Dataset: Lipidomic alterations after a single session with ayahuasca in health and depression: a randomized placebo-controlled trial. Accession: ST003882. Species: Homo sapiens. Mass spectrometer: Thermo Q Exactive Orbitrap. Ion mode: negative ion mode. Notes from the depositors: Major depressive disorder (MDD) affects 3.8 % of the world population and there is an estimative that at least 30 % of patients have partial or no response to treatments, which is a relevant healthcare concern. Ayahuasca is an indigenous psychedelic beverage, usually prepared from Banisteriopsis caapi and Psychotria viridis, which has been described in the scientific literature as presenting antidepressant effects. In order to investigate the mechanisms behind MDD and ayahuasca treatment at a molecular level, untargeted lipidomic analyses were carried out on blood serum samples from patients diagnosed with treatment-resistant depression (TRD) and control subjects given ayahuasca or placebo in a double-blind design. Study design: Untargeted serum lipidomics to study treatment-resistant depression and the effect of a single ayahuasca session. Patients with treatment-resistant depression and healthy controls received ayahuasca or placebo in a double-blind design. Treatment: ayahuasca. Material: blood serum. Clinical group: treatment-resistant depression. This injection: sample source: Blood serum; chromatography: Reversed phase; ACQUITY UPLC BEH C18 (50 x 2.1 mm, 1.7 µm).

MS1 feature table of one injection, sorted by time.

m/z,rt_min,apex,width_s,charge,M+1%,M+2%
275.0775,0.08,1.0e5,14,-,-,-
450.8425,0.08,7.5e4,6,-,-,-
330.8418,0.09,1.2e5,4,-,-,-
299.9563,0.10,1.0e5,8,-,-,-
213.9275,0.10,9.4e4,13,-,-,-
532.8879,0.10,8.9e4,10,-,-,-
162.8390,0.10,8.6e4,3,-,-,-
208.0155,0.12,1.2e5,5,-,-,-
289.0927,0.12,1.0e5,5,-,-,-
549.0954,0.12,9.5e4,7,-,-,-
564.1118,0.12,8.5e4,6,-,-,-
174.9374,0.13,3.1e5,7,-,-,-
408.8690,0.13,2.4e5,12,-,-,-
252.9243,0.13,1.4e5,12,-,-,-
465.4307,0.13,1.4e5,5,-,-,-
108.9964,0.13,1.2e5,7,-,-,-
115.0036,0.13,9.9e4,8,-,-,-
426.0528,0.13,8.4e4,6,-,-,-
330.8923,0.14,4.2e5,5,-,-,-
163.0247,0.14,2.9e5,6,-,-,-
591.1417,0.14,1.2e5,8,-,-,-
150.9888,0.14,1.1e5,33,-,-,-
579.5353,0.14,1.1e5,4,-,-,-
249.0613,0.14,9.3e4,6,-,-,-
283.9706,0.14,9.1e4,7,-,-,-
340.9305,0.15,4.0e5,4,-,-,-
125.8998,0.15,2.6e5,14,-,-,-
504.8571,0.15,2.0e5,5,-,-,-
418.9078,0.15,1.9e5,5,-,-,-
262.9532,0.15,1.9e5,4,-,-,-
138.9706,0.15,1.5e5,12,-,-,-
428.8763,0.15,1.3e5,6,-,-,-
214.9131,0.15,9.9e4,4,-,-,-
285.0652,0.15,8.9e4,5,-,-,-
255.1236,0.15,8.7e4,9,-,-,-
312.8900,0.15,8.2e4,6,-,-,-
260.9128,0.15,7.7e4,7,-,-,-
191.0198,0.17,2.5e5,6,-,-,-
234.9137,0.17,1.6e5,10,-,-,-
412.8402,0.17,1.3e5,16,-,-,-
275.1137,0.17,8.7e4,3,-,-,-
410.8355,0.17,7.8e4,6,-,-,-
223.7983,0.18,2.7e5,22,-,-,-
116.9344,0.18,1.3e5,20,-,-,-
334.8635,0.18,1.1e5,23,-,-,-
271.9249,0.18,8.4e4,8,-,-,-
472.8075,0.18,8.4e4,5,-,-,-
131.0613,0.18,7.0e4,5,-,-,-
303.1081,0.19,9.5e4,10,-,-,-
375.2025,0.19,7.8e4,7,-,-,-
269.1394,0.19,7.6e4,6,-,-,-
364.9852,0.19,7.5e4,4,-,-,-
403.2333,0.19,6.9e4,4,-,-,-
212.8347,0.20,2.7e5,7,-,-,-
216.8303,0.20,1.4e5,10,-,-,-
203.0194,0.20,1.1e5,14,-,-,-
111.0200,0.20,8.4e4,4,-,-,-
211.9375,0.20,6.9e4,10,-,-,-
214.8327,0.21,2.5e5,22,-,-,-
312.7311,0.21,1.5e5,19,-,-,-
287.1136,0.21,1.0e5,9,-,-,-
143.0348,0.21,1.0e5,12,-,-,-
171.0199,0.21,9.7e4,6,-,-,-
183.0047,0.21,7.4e4,5,-,-,-
125.9001,0.22,3.0e5,22,-,-,-
127.8973,0.22,1.4e5,44,-,-,-
410.8171,0.22,1.2e5,9,-,-,-
311.2954,0.22,1.1e5,11,-,-,-
369.3008,0.22,1.0e5,10,-,-,-
331.1762,0.22,1.0e5,6,-,-,-
163.0611,0.22,6.9e4,4,-,-,-
255.0874,0.24,7.3e4,12,-,-,-
117.9287,0.25,1.1e5,15,-,-,-
273.8834,0.26,2.4e5,13,-,-,-
232.9150,0.26,1.8e5,9,-,-,-
276.9682,0.26,1.3e5,9,-,-,-
232.9127,0.26,1.3e5,21,-,-,-
229.1445,0.26,1.2e5,8,-,-,-
353.8564,0.26,1.2e5,9,-,-,-
389.1817,0.26,1.1e5,16,-,-,-
353.9484,0.26,8.0e4,14,-,-,-
598.8211,0.27,1.8e5,17,-,-,-
214.9140,0.27,1.3e5,20,-,-,-
172.9498,0.27,1.2e5,9,-,-,-
523.8403,0.27,1.1e5,22,-,-,-
199.0526,0.27,1.1e5,13,-,-,-
301.1294,0.27,1.0e5,11,-,-,-
257.1759,0.27,9.7e4,4,-,-,-
343.1762,0.27,9.5e4,10,-,-,-
285.1347,0.27,7.6e4,6,-,-,-
484.9132,0.28,1.3e5,9,-,-,-
275.1136,0.28,1.1e5,7,-,-,-
388.8794,0.28,1.0e5,24,-,-,-
286.8986,0.30,1.6e5,13,-,-,-
163.0400,0.30,1.0e5,12,-,-,-
172.9645,0.31,1.2e5,30,-,-,-
112.0016,0.31,9.3e4,6,-,-,-
494.8283,0.32,1.5e5,32,-,-,-
360.9485,0.32,1.4e5,20,-,-,-
436.8582,0.32,1.2e5,27,-,-,-
250.9353,0.32,1.0e5,14,-,-,-
216.0086,0.32,8.6e4,14,-,-,-
313.1297,0.32,8.0e4,7,-,-,-
401.2180,0.32,7.4e4,12,-,-,-
223.0282,0.32,7.1e4,6,-,-,-
274.8796,0.33,3.3e5,18,-,-,-
350.8605,0.33,3.3e5,13,1,30,-
430.9906,0.33,2.9e5,21,-,-,-
573.8048,0.33,1.2e5,20,-,-,-
417.3216,0.33,8.4e4,6,-,-,-
288.8925,0.33,7.8e4,3,-,-,-
406.9361,0.35,4.1e5,22,-,-,-
490.8513,0.35,3.9e5,16,-,-,-
522.8406,0.35,3.0e5,14,-,-,-
512.8384,0.35,2.2e5,29,-,-,-
450.8430,0.35,2.0e5,18,-,-,-
172.9499,0.35,1.4e5,9,-,-,-
316.8858,0.35,1.1e5,19,-,-,-
253.1444,0.35,9.0e4,54,-,-,-
116.0798,0.35,8.5e4,9,-,-,-
521.2369,0.35,7.5e4,22,-,-,-
408.9328,0.36,1.7e5,20,-,-,-
427.8524,0.36,1.4e5,10,-,-,-
272.8953,0.36,1.2e5,6,-,-,-
415.8704,0.36,1.2e5,20,-,-,-
127.0765,0.36,8.3e4,23,-,-,-
297.9174,0.36,8.0e4,12,-,-,-
377.0033,0.36,8.0e4,4,-,-,-
369.8824,0.36,7.1e4,6,-,-,-
390.3119,0.36,6.7e4,3,-,-,-
502.8333,0.37,2.2e5,16,1,32,67
550.8597,0.37,1.4e5,27,-,-,-
600.8188,0.37,9.8e4,13,-,-,-
358.9516,0.38,3.3e5,22,-,-,-
449.8457,0.38,2.4e5,22,-,-,-
394.8632,0.38,1.6e5,15,-,-,-
519.2401,0.38,1.4e5,26,-,-,-
354.9459,0.38,9.3e4,9,-,-,-
748.6786,0.38,7.0e4,6,-,-,-
352.8568,0.39,3.6e5,23,-,-,-
510.8097,0.39,3.0e5,22,1,32,-
521.8432,0.39,1.8e5,15,-,-,-
350.8724,0.39,1.2e5,17,-,-,-
231.0508,0.39,1.1e5,4,-,-,-
413.8238,0.39,1.0e5,27,-,-,-
689.7119,0.39,1.0e5,24,-,-,-
491.8510,0.39,9.7e4,18,-,-,-
296.9200,0.39,9.6e4,17,-,-,-
407.9358,0.39,8.9e4,16,-,-,-
345.1556,0.39,8.6e4,9,-,-,-
396.8603,0.39,8.6e4,9,-,-,-
168.0301,0.39,8.4e4,8,-,-,-
271.2281,0.39,7.7e4,22,-,-,-
310.7330,0.39,7.1e4,6,-,-,-
237.9503,0.40,2.8e5,17,-,-,-
492.8482,0.40,1.9e5,14,-,-,-
886.6236,0.40,1.2e5,10,-,-,-
394.9038,0.40,1.2e5,14,-,-,-
690.7106,0.40,1.1e5,19,-,-,-
257.1031,0.40,8.5e4,40,-,-,-
236.9531,0.42,3.9e5,20,1,24,-
472.8418,0.42,1.2e5,17,-,-,-
408.8693,0.42,8.7e4,3,-,-,-
431.2282,0.42,8.1e4,6,-,-,-
331.9560,0.43,8.8e4,6,-,-,-
376.9439,0.44,2.1e5,20,-,-,-
435.8608,0.44,1.9e5,32,-,-,-
155.1078,0.44,8.8e4,7,-,-,-
175.9541,0.44,7.7e4,22,-,-,-
315.9351,0.45,1.5e5,16,-,-,-
273.1345,0.45,9.9e4,25,-,-,-
294.8958,0.45,9.1e4,11,-,-,-
187.1339,0.45,8.9e4,7,-,-,-
375.1659,0.45,8.1e4,7,-,-,-
197.0819,0.45,7.5e4,6,-,-,-
417.3220,0.46,1.0e5,10,-,-,-
392.8508,0.46,8.9e4,17,-,-,-
225.1134,0.46,6.7e4,10,-,-,-
378.9405,0.48,1.5e5,16,-,-,-
357.9745,0.48,1.3e5,13,-,-,-
298.9659,0.48,9.2e4,20,-,-,-
301.1292,0.48,7.2e4,34,-,-,-
451.8750,0.49,3.0e5,17,-,-,-
572.8053,0.49,2.4e5,26,-,-,-
610.7896,0.49,1.3e5,20,-,-,-
414.8215,0.49,1.0e5,13,-,-,-
453.8724,0.49,9.4e4,12,-,-,-
353.8565,0.49,8.3e4,11,-,-,-
225.1498,0.49,7.6e4,7,-,-,-
213.0768,0.49,6.8e4,6,-,-,-
547.8628,0.50,3.0e5,15,1,42,-
385.9704,0.50,2.2e5,20,-,-,-
629.7458,0.50,2.1e5,25,-,-,-
215.0094,0.50,1.4e5,22,-,-,-
568.8282,0.50,1.3e5,17,-,-,-
172.9500,0.50,1.3e5,8,-,-,-
382.0294,0.50,1.1e5,20,-,-,-
243.1601,0.50,9.7e4,55,-,-,-
174.9924,0.50,9.6e4,9,-,-,-
239.1288,0.50,9.4e4,22,-,-,-
